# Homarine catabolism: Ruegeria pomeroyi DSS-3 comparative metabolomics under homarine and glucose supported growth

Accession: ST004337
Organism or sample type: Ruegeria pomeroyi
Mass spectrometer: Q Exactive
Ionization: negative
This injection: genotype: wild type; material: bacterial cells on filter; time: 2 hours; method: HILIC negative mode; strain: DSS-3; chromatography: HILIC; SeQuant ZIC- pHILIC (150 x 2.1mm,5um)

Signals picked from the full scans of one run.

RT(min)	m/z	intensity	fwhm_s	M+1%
11.81	162.0664	5.5e4	8	-
11.81	189.0774	5.1e4	30	-
11.81	134.0714	4.6e4	7	-
11.81	107.0370	4.3e4	14	-
11.81	159.0290	3.9e4	7	-
11.83	125.0345	6.4e4	10	-
11.83	341.1091	4.9e4	12	-
11.83	129.0293	3.5e4	13	-
11.84	355.1538	7.5e4	12	-
11.84	128.0091	4.1e4	9	-
11.86	416.1450	1.2e5	13	-
11.86	375.1313	1.1e5	13	-
11.86	399.1544	1.0e5	11	-
11.86	141.0005	7.6e4	3	-
11.86	375.1188	5.4e4	13	-
11.88	389.1260	1.2e5	13	-
11.88	61.0044	6.5e4	37	-
11.88	210.0590	5.6e4	28	-
11.88	113.0345	4.0e4	11	-
11.89	233.9239	2.1e5	33	-
11.89	469.1966	1.1e5	9	-
11.89	97.0283	9.2e4	12	-
11.89	305.9956	7.0e4	15	-
11.89	61.0097	4.6e4	7	-
11.91	235.9533	1.3e5	52	-
11.91	289.0054	1.2e5	12	-
11.91	103.0025	5.1e4	17	-
11.92	115.0057	4.9e4	50	-
11.92	72.9919	3.9e4	7	-
11.94	486.1869	1.9e5	11	-
11.94	154.0113	6.8e4	14	-
11.94	94.9306	5.1e4	12	-
11.94	136.9356	5.1e4	51	-
11.94	239.1401	4.6e4	9	-
11.96	88.0391	2.5e5	18	-
11.96	134.9595	1.4e5	22	-
11.96	293.8911	1.0e5	34	-
11.96	114.0185	9.2e4	17	-
11.96	96.0078	6.5e4	54	-
11.97	152.9703	5.0e4	9	-
